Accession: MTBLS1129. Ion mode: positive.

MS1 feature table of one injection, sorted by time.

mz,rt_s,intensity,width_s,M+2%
533.535,240,3.9e4,2,-
660.919,240,3.8e4,2,-
662.154,240,3.4e4,2,-
532.543,240,3.0e4,2,-
533.733,240,2.3e4,2,-
534.528,240,2.1e4,2,-
532.344,240,2.0e4,2,-
663.650,240,2.0e4,2,-
661.669,240,1.9e4,2,-
532.741,240,1.8e4,2,-
663.397,240,1.7e4,2,-
875.207,240,1.7e4,2,-
530.128,240,1.5e4,2,-
534.727,240,1.5e4,2,-
656.909,240,1.3e4,2,-
876.860,240,1.2e4,2,-
657.164,240,9.2e3,1,-
530.326,240,9.2e3,2,-
529.337,240,8.3e3,1,-
877.873,240,6.2e3,1,-
672.174,240,6.2e4,2,-
673.416,240,5.1e4,2,-
542.338,240,4.6e4,2,-
671.923,240,4.1e4,2,-
673.161,240,3.9e4,2,-
541.347,240,3.9e4,2,-
542.137,240,3.7e4,2,-
542.537,240,3.3e4,2,-
543.330,240,2.8e4,2,-
533.330,240,2.6e4,2,-
543.134,240,2.3e4,2,-
672.675,240,2.2e4,2,-
673.915,240,1.8e4,2,-
534.321,240,1.7e4,2,-
542.738,240,1.5e4,2,-
892.203,240,1.4e4,2,-
667.917,240,1.3e4,2,-
538.931,240,1.3e4,2,-
538.730,240,1.2e4,2,-
537.737,240,1.0e4,2,-
541.748,240,1.0e4,2,-
672.921,240,7.8e3,2,-
541.550,241,2.8e4,2,-
541.147,241,2.6e4,2,-
674.658,241,2.4e4,2,-
889.886,241,2.1e4,2,-
674.405,241,2.0e4,2,-
537.940,241,1.4e4,2,-
547.533,241,1.3e4,2,-
675.893,241,6.6e3,2,-
298.043,241,3.4e4,1,-
231.908,241,9.7e3,9,-
273.955,241,6.6e3,4,-
683.180,241,6.2e4,2,-
551.143,241,5.8e4,2,-
684.420,241,5.1e4,2,-
550.944,241,4.6e4,2,-
550.153,241,4.5e4,2,-
682.931,241,4.1e4,2,-
551.344,241,4.0e4,2,-
552.138,241,3.8e4,2,-
549.952,241,3.6e4,2,-
684.170,241,3.4e4,2,-
550.355,241,3.3e4,2,-
685.664,241,2.5e4,2,-
683.681,241,2.3e4,2,-
904.559,241,2.2e4,2,-
684.923,241,2.0e4,2,-
547.736,241,1.8e4,2,-
906.209,241,1.6e4,2,-
685.915,241,1.6e4,2,-
551.546,241,1.6e4,2,-
678.920,241,1.4e4,2,-
550.554,241,1.3e4,2,-
255.945,241,1.3e4,11,-
552.920,241,1.2e4,2,-
921.890,241,1.1e4,3,-
547.938,241,1.1e4,2,-
678.672,241,8.5e3,2,-
553.318,241,7.3e3,2,-
686.644,241,6.7e3,2,-
560.150,242,6.1e4,2,-
559.158,242,5.2e4,2,-
693.937,242,5.1e4,2,-
558.758,242,5.0e4,2,-
695.177,242,4.6e4,2,-
561.140,242,3.7e4,1,-
705.693,242,3.4e4,2,-
694.687,242,3.2e4,2,-
696.671,242,3.1e4,2,-
921.223,242,3.1e4,2,-
919.234,242,2.8e4,2,-
696.419,242,2.6e4,2,-
921.554,242,2.4e4,2,-
559.358,242,2.4e4,2,-
695.927,242,2.3e4,2,-
561.926,242,1.8e4,2,-
690.182,242,1.2e4,2,-
564.928,242,1.0e4,2,-
697.904,242,9.5e3,1,-
922.543,242,9.3e3,2,-
670.407,242,7.7e3,3,-
704.942,242,5.8e4,2,53
706.180,242,5.7e4,2,-
569.547,242,5.7e4,2,-
567.564,242,5.6e4,2,-
569.948,242,5.3e4,2,-
569.156,242,3.7e4,2,-
933.911,242,3.3e4,2,-
568.162,242,3.2e4,2,-
565.345,242,2.9e4,1,-
935.565,242,2.8e4,2,-
564.354,242,2.8e4,2,-
565.549,242,2.0e4,2,-
570.929,242,1.9e4,2,-
936.563,242,1.8e4,2,-
700.936,242,1.7e4,2,-
573.728,242,1.2e4,2,-
572.731,242,1.1e4,2,-
557.541,242,1.1e4,1,-
937.882,242,1.1e4,2,-
570.329,242,1.1e4,2,-
571.130,242,1.0e4,2,-
700.687,242,9.8e3,1,-
692.419,242,8.0e3,2,-
574.727,242,7.4e3,2,-
567.327,242,7.2e3,2,-
711.411,242,6.3e3,1,-
577.958,242,5.0e4,2,-
948.586,242,4.0e4,2,-
573.157,242,3.5e4,2,-
573.362,242,3.0e4,2,-
573.951,242,2.4e4,1,-
578.951,242,2.2e4,2,-
570.529,242,2.0e4,2,-
574.931,242,1.5e4,2,-
582.532,242,1.5e4,2,-
708.912,242,1.3e4,2,-
581.535,242,1.1e4,2,-
708.661,242,1.1e4,2,-
951.577,242,9.7e3,1,-
139.987,242,9.1e3,11,-
938.858,242,6.6e3,1,-
578.755,243,6.6e4,2,-
578.352,243,6.6e4,2,-
715.947,243,6.4e4,2,-
717.185,243,5.7e4,2,-
717.942,243,3.6e4,2,-
574.156,243,3.2e4,2,-
718.930,243,3.0e4,2,-
950.238,243,2.9e4,2,-
574.353,243,2.4e4,2,-
578.156,243,1.9e4,2,-
719.915,243,1.4e4,2,-
951.890,243,1.3e4,2,-
953.876,243,1.3e4,2,-
583.732,243,1.2e4,2,-
719.668,243,1.2e4,2,-
579.932,243,1.1e4,2,-
592.138,243,1.0e4,1,-
711.691,243,9.9e3,1,-
710.164,243,8.6e3,2,-
710.412,243,7.1e3,2,-
160.984,243,6.9e3,3,-
726.956,243,6.1e4,2,-
586.766,243,5.5e4,2,-
585.775,243,5.2e4,2,-
581.969,243,4.6e4,1,-
963.261,243,4.5e4,2,-
729.689,243,4.5e4,2,-
727.711,243,4.4e4,1,-
582.958,243,4.2e4,2,-
728.948,243,3.9e4,2,-
964.918,243,3.7e4,2,-
729.944,243,3.2e4,2,-
587.759,243,3.2e4,2,-
582.758,243,3.1e4,1,-
582.166,243,3.1e4,2,-
588.136,243,2.6e4,2,-
583.156,243,2.6e4,1,-
722.949,243,2.4e4,2,-
588.539,243,2.4e4,2,-
577.162,243,2.1e4,3,-
586.962,243,1.9e4,2,-
579.331,243,1.9e4,3,-
723.202,243,1.7e4,2,-
598.564,243,1.7e4,2,-
575.352,243,1.6e4,1,-
966.564,243,1.6e4,2,-
968.219,243,1.4e4,1,-
591.338,243,1.4e4,2,-
721.421,243,1.4e4,2,-
579.134,243,1.4e4,2,-
721.168,243,1.3e4,2,-
587.937,243,1.3e4,1,-
590.338,243,1.2e4,2,-
588.737,243,1.1e4,1,-
969.220,243,9.6e3,1,-
491.637,243,8.9e3,1,-
584.736,243,8.5e3,2,-
